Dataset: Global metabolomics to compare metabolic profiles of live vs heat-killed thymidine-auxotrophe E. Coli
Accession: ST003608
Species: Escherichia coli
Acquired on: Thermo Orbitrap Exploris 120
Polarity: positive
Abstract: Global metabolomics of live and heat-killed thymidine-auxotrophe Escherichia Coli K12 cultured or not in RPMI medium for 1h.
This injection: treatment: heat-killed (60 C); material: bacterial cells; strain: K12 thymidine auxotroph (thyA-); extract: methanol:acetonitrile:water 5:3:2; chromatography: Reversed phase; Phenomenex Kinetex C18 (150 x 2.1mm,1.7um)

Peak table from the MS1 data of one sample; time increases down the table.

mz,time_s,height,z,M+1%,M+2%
267.618,226,2.2e5,-,-,-
213.946,226,2.2e5,-,-,-
494.812,226,2.1e5,-,-,-
275.123,226,2.1e5,-,-,-
202.016,226,1.8e5,-,-,-
208.039,226,1.6e5,-,-,-
253.602,226,1.6e5,-,-,-
452.277,226,1.3e5,-,-,-
252.460,226,1.2e5,-,-,-
139.963,226,6.2e5,-,-,-
224.012,226,5.4e5,-,-,-
96.515,226,4.0e5,-,-,-
129.536,226,3.8e5,-,-,-
119.514,226,3.8e5,-,-,-
454.293,226,3.6e5,-,-,-
224.992,226,3.0e5,-,-,-
154.475,226,3.0e5,-,-,-
409.162,226,2.9e5,-,-,-
174.999,226,2.9e5,-,-,-
160.984,226,2.8e5,-,-,-
387.181,226,1.9e5,-,-,-
96.961,226,1.9e5,-,-,-
189.489,226,1.5e5,-,-,-
129.979,226,1.5e5,-,-,-
214.004,226,1.2e5,-,-,-
109.524,226,8.3e5,-,-,-
200.996,226,7.4e5,-,-,-
305.900,226,6.3e5,-,-,-
197.037,226,4.5e5,-,-,-
119.515,226,4.2e5,-,-,-
131.023,226,4.1e5,-,-,-
142.959,226,3.2e5,-,-,-
341.924,226,2.6e5,-,-,-
109.516,226,2.5e5,-,-,-
191.001,226,2.2e5,-,-,-
271.894,226,2.1e5,-,-,-
105.520,226,2.0e5,-,-,-
161.995,226,1.9e5,-,-,-
139.527,226,1.7e5,-,-,-
77.001,226,1.3e5,-,-,-
160.970,226,1.2e5,-,-,-
146.961,226,1.2e5,-,-,-
111.969,227,9.3e5,-,-,-
131.035,227,5.0e5,-,-,-
163.984,227,3.0e5,-,-,-
196.994,227,2.8e5,-,-,-
193.006,227,1.9e5,-,-,-
237.020,227,1.9e5,-,-,-
309.264,227,1.8e5,-,-,-
295.871,227,1.8e5,-,-,-
87.510,227,1.7e5,-,-,-
179.985,227,1.3e5,-,-,-
290.913,227,1.2e5,-,-,-
108.023,227,9.0e5,-,-,-
318.887,227,8.0e5,-,-,-
90.005,227,5.7e5,-,-,-
175.492,227,5.1e5,-,-,-
206.020,227,3.5e5,-,-,-
200.000,227,3.0e5,-,-,-
170.961,227,3.0e5,-,-,-
277.860,227,2.9e5,-,-,-
155.987,227,2.0e5,-,-,-
166.983,227,2.0e5,-,-,-
246.862,227,1.9e5,-,-,-
288.892,227,1.8e5,-,-,-
173.957,227,1.8e5,-,-,-
193.999,227,1.8e5,-,-,-
255.232,227,1.6e5,-,-,-
225.987,227,1.4e5,-,-,-
181.978,227,1.3e5,-,-,-
72.937,227,1.3e5,-,-,-
69.495,227,1.2e5,-,-,-
240.952,227,1.2e5,-,-,-
316.891,227,9.6e4,-,-,-
181.996,227,3.8e5,2,32,-
105.016,227,3.7e5,-,-,-
149.988,227,3.6e5,-,-,-
193.504,227,2.3e5,-,-,-
168.999,227,1.9e5,-,-,-
166.954,227,1.7e5,-,-,-
125.530,227,4.4e5,-,-,-
142.967,227,3.2e5,-,-,-
150.996,227,2.5e5,-,-,-
313.929,227,2.3e5,-,-,-
129.524,227,2.1e5,-,-,-
141.952,227,2.0e5,-,-,-
215.980,227,1.9e5,-,-,-
133.927,227,1.7e5,-,-,-
196.017,228,5.9e5,-,-,-
213.983,228,5.0e5,-,-,-
131.930,228,4.2e5,-,-,-
156.011,228,2.4e5,-,-,-
122.964,228,2.2e5,-,-,-
308.858,228,1.4e5,-,-,-
137.038,228,3.4e5,-,-,-
154.986,228,2.0e5,-,-,-
99.011,228,6.5e5,-,-,-
131.023,228,2.4e5,-,-,-
164.994,228,1.3e5,-,-,-
131.035,228,4.7e5,-,-,-
320.884,228,2.2e5,-,-,-
302.256,228,2.0e5,-,-,-
182.990,228,1.5e5,-,-,-
119.515,229,1.9e5,-,-,-
120.037,229,1.6e5,-,-,-
107.518,229,2.2e5,-,-,-
149.940,229,1.5e5,-,-,-
199.029,229,2.0e5,-,-,-
102.536,230,4.3e5,-,-,-
199.975,230,3.1e5,-,-,-
201.976,230,2.8e5,-,-,-
303.884,230,2.0e5,-,-,-
280.915,230,1.7e5,-,-,-
241.884,230,3.9e5,-,-,-
119.029,230,3.1e5,-,-,-
396.903,230,2.6e5,-,-,-
200.991,230,1.2e5,-,-,-
202.012,231,1.3e5,-,-,-
154.986,231,1.8e5,-,-,-
295.871,231,1.6e5,-,-,-
247.943,231,1.6e5,-,-,-
199.013,231,1.2e5,-,-,-
149.956,231,1.9e5,-,-,-
259.894,231,1.8e5,-,-,-
182.980,231,1.5e5,-,-,-
133.927,231,1.2e5,-,-,-
140.962,231,8.7e4,-,-,-
100.014,232,2.7e5,-,-,-
354.932,232,1.6e5,-,-,-
158.003,232,8.6e5,-,-,-
70.013,232,2.5e5,-,-,-
122.964,232,1.3e5,-,-,-
173.959,232,1.1e5,-,-,-
187.959,232,9.1e4,-,-,-
119.029,232,2.8e5,-,-,-
277.860,232,1.8e5,-,-,-
131.035,233,3.2e5,-,-,-
168.484,233,3.1e5,-,-,-
69.994,233,1.5e5,-,-,-
112.024,233,1.4e5,-,-,-
112.967,233,1.1e5,-,-,-
160.984,233,1.1e5,-,-,-
137.038,233,1.7e5,-,-,-
330.916,233,1.7e5,-,-,-
213.946,233,1.2e5,-,-,-
150.014,233,1.1e5,-,-,-
101.012,233,9.8e4,-,-,-
102.533,233,9.7e4,-,-,-
98.016,233,2.4e5,-,-,-
111.985,233,2.6e5,-,-,-
176.013,233,1.9e5,-,-,-
288.892,233,1.1e5,-,-,-
329.918,234,1.4e5,-,-,-
129.979,234,1.4e5,-,-,-
121.023,234,1.1e5,-,-,-
425.215,234,1.6e5,-,-,-
112.021,234,1.1e5,-,-,-
163.491,234,7.7e4,-,-,-
131.035,234,2.6e5,-,-,-
94.547,234,1.6e5,-,-,-
72.937,234,1.2e5,-,-,-
96.515,234,1.2e5,-,-,-
89.003,234,1.1e5,-,-,-
114.961,234,7.5e4,-,-,-
119.029,235,2.8e5,-,-,-
105.520,235,2.0e5,-,-,-
120.037,235,1.9e5,-,-,-
109.516,235,1.2e5,-,-,-
119.957,235,7.1e4,-,-,-
91.009,235,1.5e5,-,-,-
91.006,235,1.0e5,-,-,-
133.033,235,8.2e4,-,-,-
123.041,235,1.5e5,-,-,-
101.011,235,1.2e5,-,-,-
131.023,235,1.2e5,-,-,-
96.011,235,9.0e4,-,-,-
91.505,235,6.2e5,-,-,-
69.994,235,1.5e5,-,-,-
182.980,235,1.4e5,-,-,-
201.991,235,1.3e5,-,-,-
302.896,235,1.2e5,-,-,-
79.018,235,1.2e5,-,-,-
202.011,235,9.6e4,-,-,-
67.996,236,1.9e5,-,-,-
187.958,236,1.1e5,-,-,-
78.500,236,1.0e5,-,-,-
154.992,236,3.3e5,-,-,-
107.020,236,2.8e5,-,-,-
182.990,236,1.6e5,-,-,-
148.472,236,1.1e5,-,-,-
101.012,236,1.0e5,-,-,-
202.010,236,8.2e4,-,-,-
110.050,236,7.0e4,-,-,-
120.526,236,7.0e4,-,-,-
172.006,236,3.2e5,-,-,-
98.016,236,2.1e5,-,-,-
97.969,236,1.5e5,-,-,-
120.037,236,1.5e5,-,-,-
154.986,236,1.3e5,-,-,-
92.006,236,5.2e4,-,-,-
404.816,237,2.8e5,-,-,-
155.974,237,1.6e5,-,-,-
119.025,237,1.5e5,-,-,-
110.009,237,1.5e5,-,-,-
359.819,237,1.4e5,-,-,-
130.008,237,1.3e5,-,-,-
77.001,237,1.3e5,-,-,-
296.860,237,1.0e5,-,-,-
224.992,237,8.5e4,-,-,-
394.788,237,7.3e4,-,-,-
154.486,237,7.1e4,-,-,-
147.971,237,7.7e5,-,-,-
219.019,237,3.0e5,-,-,-
191.001,237,1.1e5,-,-,-
221.994,237,1.1e5,-,-,-
153.011,237,9.5e4,-,-,-
132.004,237,8.3e4,-,-,-
145.954,237,7.1e4,-,-,-
88.076,237,7.1e4,-,-,-
156.994,237,6.8e4,-,-,-
119.029,237,3.1e5,-,-,-
217.998,237,2.6e5,-,-,-
131.035,237,2.5e5,-,-,-
246.862,237,1.2e5,-,-,-
197.001,237,1.1e5,-,-,-
133.530,237,9.9e4,-,-,-
154.979,237,9.0e4,-,-,-
225.987,237,7.2e4,-,-,-
288.889,237,6.8e4,-,-,-
297.918,237,6.6e4,-,-,-
269.248,237,5.7e4,-,-,-
242.035,237,4.4e5,-,-,-
112.528,237,3.4e5,-,-,-
163.991,237,2.0e5,-,-,-
202.011,237,1.4e5,-,-,-
363.790,237,1.1e5,-,-,-
142.991,237,8.3e4,-,-,-
132.977,237,7.3e4,-,-,-
331.916,237,7.2e4,-,-,-
70.991,237,6.0e4,-,-,-
110.018,238,7.1e5,-,-,-
114.964,238,4.4e5,-,-,-
227.983,238,4.3e5,-,-,-
156.976,238,2.4e5,-,-,-
283.911,238,6.3e4,-,-,-
86.006,238,6.0e4,-,-,-
305.894,238,5.3e4,-,-,-
122.964,238,1.3e5,-,-,-
163.984,238,9.3e4,-,-,-
197.993,238,1.9e5,-,-,-
313.929,238,8.5e4,-,-,-
173.959,238,8.3e4,-,-,-
449.814,238,7.9e4,-,-,-
318.908,238,6.6e4,-,-,-
241.216,238,5.6e4,-,-,-
143.963,238,5.5e4,-,-,-
299.913,238,4.0e5,-,-,-
181.996,238,1.6e5,-,-,-
236.939,238,1.3e5,-,-,-
481.725,238,9.5e4,-,-,-
97.991,238,7.1e4,-,-,-
381.800,238,6.7e4,-,-,-
406.817,238,6.5e4,-,-,-
294.863,239,3.0e5,-,-,-
69.495,239,1.1e5,-,-,-
174.977,239,9.3e4,-,-,-
100.932,239,8.3e4,-,-,-
112.967,239,5.2e4,-,-,-
114.967,239,3.8e5,-,-,-
174.021,239,2.1e5,-,-,-
182.990,239,1.6e5,-,-,-
199.013,239,1.5e5,-,-,-
138.480,239,1.5e5,-,-,-
101.012,239,1.3e5,-,-,-
288.892,239,1.2e5,-,-,-
167.982,239,1.1e5,-,-,-
394.788,239,7.2e4,-,-,-
92.522,239,6.2e4,-,-,-
146.961,239,1.9e5,-,-,-
91.028,239,1.5e5,-,-,-
120.037,239,1.4e5,-,-,-
132.975,239,1.0e5,-,-,-
173.001,239,1.0e5,-,-,-
185.989,239,9.6e4,-,-,-
117.935,239,7.6e4,-,-,-
89.003,239,7.5e4,-,-,-
371.316,239,6.9e4,-,-,-
121.023,239,6.2e4,-,-,-
215.024,239,4.8e4,-,-,-
140.962,239,4.8e4,-,-,-
87.004,240,7.2e5,-,-,-
154.993,240,2.5e5,-,-,-
98.016,240,1.8e5,-,-,-
96.961,240,1.7e5,-,-,-
170.469,240,1.2e5,-,-,-
249.939,240,9.1e4,-,-,-
141.962,240,8.6e4,-,-,-
143.981,240,5.2e4,-,-,-
134.477,240,4.9e4,-,-,-
181.014,240,4.6e4,-,-,-
156.966,240,4.2e5,-,-,-
146.973,240,1.2e5,-,-,-
143.040,240,1.1e5,-,-,-
274.901,240,8.6e4,-,-,-
217.003,240,7.9e4,-,-,-
183.022,240,7.5e4,-,-,-
204.967,240,4.4e5,-,-,-
177.980,240,1.1e5,-,-,-
250.973,240,8.8e4,-,-,-
194.983,240,6.4e4,-,-,-
139.982,240,5.2e4,-,-,-
128.951,240,7.3e5,-,-,-
304.892,240,6.4e5,-,-,-
200.996,240,5.4e5,-,-,-
276.897,240,4.8e5,-,-,-
98.016,240,1.6e5,-,-,-
120.536,240,1.4e5,-,-,-
190.993,240,1.1e5,-,-,-
148.019,240,8.6e4,-,-,-
126.956,240,7.3e4,-,-,-
172.996,240,7.2e4,-,-,-
157.006,240,6.0e4,-,-,-
137.038,240,5.9e4,-,-,-
131.035,241,1.7e5,-,-,-
172.991,241,8.5e4,-,-,-
408.787,241,6.9e4,-,-,-
264.873,241,6.0e4,-,-,-
252.973,241,6.0e4,-,-,-
154.475,241,5.9e4,-,-,-
145.930,241,5.3e4,-,-,-
131.534,241,8.0e5,-,-,-
247.468,241,8.4e4,-,-,-
112.023,241,7.4e4,-,-,-
173.985,241,7.2e4,-,-,-
163.965,241,4.5e4,-,-,-
101.012,241,1.1e5,-,-,-
154.979,241,5.0e4,-,-,-
171.034,241,4.7e4,-,-,-
284.267,241,4.7e4,-,-,-
303.884,241,2.5e5,-,-,-
157.974,241,2.1e5,-,-,-
120.037,241,1.4e5,-,-,-
258.886,241,1.2e5,-,-,-
172.996,241,7.7e4,-,-,-
225.987,241,7.5e4,-,-,-
173.959,241,6.8e4,-,-,-
130.967,242,5.6e5,-,-,-
162.998,242,1.4e5,-,-,-
275.889,242,7.5e4,-,-,-
386.874,242,7.5e4,-,-,-
281.248,242,6.4e4,-,-,-
170.985,242,6.1e4,-,-,-
426.798,242,5.7e4,-,-,-
199.169,242,5.6e4,-,-,-
163.984,242,5.4e4,-,-,-
170.979,242,5.3e4,-,-,-
308.887,242,5.1e4,-,-,-
127.967,242,4.8e4,-,-,-
187.984,242,4.6e4,-,-,-
354.769,242,4.0e4,-,-,-
141.114,242,4.7e5,-,-,-
200.991,242,1.3e5,-,-,-
185.985,242,8.2e4,-,-,-
161.494,242,6.6e4,-,-,-
318.792,242,4.8e4,-,-,-
155.003,242,2.4e5,-,-,-
119.030,242,2.2e5,-,-,-
202.012,242,1.1e5,-,-,-
154.995,242,9.3e4,-,-,-
214.040,242,7.6e4,-,-,-
136.463,242,6.2e4,-,-,-
109.524,242,2.9e5,-,-,-
110.523,242,1.7e5,-,-,-
105.520,242,1.7e5,-,-,-
91.009,242,1.2e5,-,-,-
145.035,242,1.1e5,-,-,-
235.000,242,6.7e4,-,-,-
472.804,242,5.5e4,-,-,-
373.887,242,5.4e4,-,-,-
293.855,242,4.2e4,-,-,-
154.993,243,1.9e5,-,-,-
114.972,243,9.6e4,-,-,-
234.957,243,8.3e4,-,-,-
72.937,243,7.7e4,-,-,-
135.970,243,5.9e4,-,-,-
173.959,243,4.8e4,-,-,-
175.090,243,5.0e4,-,-,-
177.975,243,4.5e4,-,-,-
87.506,243,4.3e4,-,-,-
154.994,244,9.0e4,-,-,-
254.949,244,7.7e4,-,-,-
92.006,244,5.4e4,-,-,-
260.924,244,4.8e4,-,-,-
69.495,244,4.3e4,-,-,-
290.913,244,3.9e4,-,-,-
89.003,244,6.9e4,-,-,-
119.957,244,6.7e4,-,-,-
127.972,244,4.2e4,-,-,-
123.049,244,3.6e4,-,-,-
121.966,244,5.2e4,-,-,-
